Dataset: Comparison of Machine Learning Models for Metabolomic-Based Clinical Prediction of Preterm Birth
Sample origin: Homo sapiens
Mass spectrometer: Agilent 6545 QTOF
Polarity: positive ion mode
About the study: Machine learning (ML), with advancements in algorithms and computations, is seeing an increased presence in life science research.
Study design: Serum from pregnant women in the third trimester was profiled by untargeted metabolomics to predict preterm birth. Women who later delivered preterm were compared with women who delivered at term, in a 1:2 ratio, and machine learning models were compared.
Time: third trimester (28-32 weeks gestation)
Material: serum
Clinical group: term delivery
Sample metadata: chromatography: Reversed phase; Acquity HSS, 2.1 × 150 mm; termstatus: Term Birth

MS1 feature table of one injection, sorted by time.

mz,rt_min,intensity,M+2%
209.137,3.73,1.4e3,-
238.105,3.73,9.3e2,-
573.312,3.73,9.1e2,-
137.559,3.73,6.4e2,-
217.097,3.74,3.6e3,-
160.064,3.74,2.5e3,-
110.536,3.74,2.0e3,-
136.046,3.74,1.2e3,-
206.088,3.74,1.2e3,-
167.077,3.74,6.7e2,-
142.555,3.74,6.6e2,-
107.967,3.74,6.5e2,-
142.054,3.74,4.4e3,-
122.044,3.74,4.3e3,-
81.017,3.74,4.1e3,-
180.578,3.74,3.9e3,-
230.106,3.74,2.9e3,-
130.030,3.74,1.8e3,-
102.032,3.74,1.7e3,-
99.080,3.74,1.1e3,-
242.033,3.74,9.9e2,-
122.546,3.74,7.8e2,-
131.001,3.74,6.6e2,-
151.059,3.74,6.1e2,-
187.096,3.75,9.2e2,-
114.055,3.75,8.9e2,-
243.054,3.75,6.9e2,-
192.072,3.75,6.7e2,-
109.517,3.75,6.6e2,-
90.022,3.75,6.2e2,-
240.120,3.75,4.3e3,-
207.062,3.75,2.5e3,-
169.086,3.75,1.5e3,-
131.551,3.75,7.5e2,-
335.157,3.75,7.2e2,-
133.538,3.75,6.8e2,-
205.102,3.75,6.7e2,-
200.089,3.76,3.1e3,-
193.094,3.76,2.2e3,-
653.361,3.76,8.4e2,-
151.076,3.76,8.4e2,-
127.041,3.76,6.2e2,-
231.060,3.76,6.1e2,-
252.133,3.77,2.2e3,-
206.117,3.77,5.9e2,-
159.112,3.78,3.3e3,-
245.099,3.79,3.9e3,-
330.177,3.79,1.3e3,-
140.107,3.79,1.3e3,-
129.102,3.79,9.6e2,-
269.137,3.79,5.9e2,-
180.099,3.79,4.2e3,-
319.135,3.79,3.7e3,-
239.138,3.79,6.8e2,-
233.126,3.80,2.6e3,-
359.166,3.80,2.2e3,-
283.165,3.80,1.4e3,-
185.078,3.80,4.2e3,-
155.106,3.80,2.0e3,-
257.045,3.80,5.9e2,-
239.088,3.81,1.9e3,-
144.101,3.82,2.8e3,-
125.107,3.82,1.8e3,-
617.313,3.82,1.5e3,-
804.433,3.82,9.1e2,-
178.084,3.83,2.3e3,-
315.146,3.83,1.5e3,-
464.235,3.83,1.4e3,-
165.091,3.83,9.2e2,-
475.226,3.83,6.1e2,-
193.084,3.84,3.1e3,-
271.114,3.84,1.9e3,-
229.104,3.84,4.1e3,-
528.285,3.84,4.0e3,-
430.229,3.84,3.2e3,-
102.091,3.84,1.4e3,-
545.292,3.85,3.5e3,-
139.075,3.85,9.3e2,-
290.158,3.85,1.8e3,-
160.169,3.85,1.4e3,-
97.065,3.85,9.9e2,-
248.127,3.85,9.9e2,-
188.070,3.86,3.5e3,-
243.119,3.86,3.2e3,-
246.169,3.86,3.1e3,-
174.149,3.86,1.3e3,-
245.134,3.86,8.7e2,-
448.240,3.86,7.9e2,-
291.131,3.86,7.5e2,-
270.129,3.86,2.9e3,-
243.083,3.86,2.0e3,-
111.080,3.86,1.4e3,-
505.300,3.86,9.8e2,-
294.132,3.87,3.1e3,-
483.256,3.87,1.6e3,-
431.232,3.87,7.3e2,-
307.128,3.87,3.3e3,-
575.302,3.87,9.5e2,-
556.308,3.87,8.6e2,-
225.073,3.88,3.2e3,-
215.088,3.88,3.2e3,-
185.115,3.88,2.0e3,-
122.053,3.88,7.0e2,-
285.129,3.88,1.7e3,-
370.105,3.88,1.1e3,-
524.282,3.88,7.9e2,-
375.056,3.89,6.7e2,-
134.546,3.90,7.3e2,-
212.127,3.90,3.8e3,-
196.094,3.90,3.0e3,-
257.135,3.90,2.1e3,-
171.065,3.90,1.9e3,-
138.091,3.90,1.9e3,-
310.127,3.90,8.6e2,-
529.293,3.90,8.4e2,-
256.154,3.90,7.4e2,-
309.180,3.90,6.3e2,-
273.063,3.90,6.0e2,-
191.043,3.91,8.9e2,-
215.026,3.91,6.7e2,-
233.126,3.92,1.6e3,-
330.177,3.92,1.2e3,-
446.224,3.92,6.5e2,-
199.057,3.92,3.5e3,-
359.166,3.92,3.3e3,-
240.158,3.92,9.8e2,-
404.214,3.93,2.1e3,-
208.094,3.93,1.6e3,-
179.127,3.93,1.3e3,-
301.125,3.93,1.1e3,-
258.205,3.93,1.0e3,-
236.115,3.93,6.6e2,-
521.294,3.93,6.5e2,-
144.101,3.93,4.2e3,-
374.203,3.93,3.2e3,-
490.250,3.93,2.5e3,-
283.114,3.93,1.9e3,-
125.059,3.94,4.5e3,-
125.107,3.94,1.9e3,-
88.039,3.94,1.3e3,-
191.029,3.94,1.1e3,-
650.312,3.94,8.8e2,-
289.124,3.95,2.8e3,-
225.159,3.95,2.4e3,-
147.041,3.95,2.0e3,-
224.090,3.95,1.6e3,-
295.131,3.95,1.3e3,-
265.153,3.95,1.0e3,-
213.073,3.95,8.9e2,-
195.063,3.95,2.2e3,-
344.226,3.95,1.5e3,-
121.534,3.95,8.2e2,-
327.199,3.95,6.0e2,-
247.078,3.96,1.7e3,-
148.562,3.96,1.0e3,-
181.122,3.96,6.9e2,-
255.169,3.96,6.2e2,-
142.122,3.96,6.2e2,-
172.097,3.96,5.9e2,-
101.020,3.96,3.1e3,-
105.033,3.96,2.0e3,-
206.012,3.96,1.5e3,-
163.038,3.96,1.0e3,-
160.133,3.96,9.1e2,-
80.507,3.96,8.7e2,-
176.068,3.96,8.6e2,-
256.119,3.96,6.7e2,-
170.081,3.97,1.7e3,-
204.159,3.97,1.2e3,-
124.076,3.97,1.2e3,-
320.125,3.97,6.8e2,-
211.057,3.97,1.9e3,-
214.045,3.97,7.7e2,-
229.141,3.97,7.4e2,-
203.028,3.97,6.8e2,-
343.030,3.97,5.9e2,-
291.166,3.98,2.8e3,-
257.099,3.98,1.8e3,-
543.277,3.98,8.2e2,-
370.105,3.98,8.1e2,-
590.321,3.98,5.9e2,-
515.282,3.98,3.9e3,-
686.371,3.98,7.3e2,-
183.101,3.99,3.1e3,-
360.195,3.99,9.5e2,-
183.062,3.99,9.1e2,-
654.345,3.99,8.2e2,-
284.158,3.99,6.2e2,-
589.318,4.00,2.1e3,-
265.104,4.00,1.1e3,-
501.266,4.00,6.6e2,-
764.429,4.00,1.2e3,-
151.073,4.00,1.2e3,-
182.995,4.00,1.0e3,-
167.031,4.00,1.0e3,-
127.038,4.00,9.5e2,-
386.203,4.00,9.4e2,-
112.515,4.00,8.5e2,-
175.034,4.01,4.1e3,-
915.502,4.01,1.0e3,-
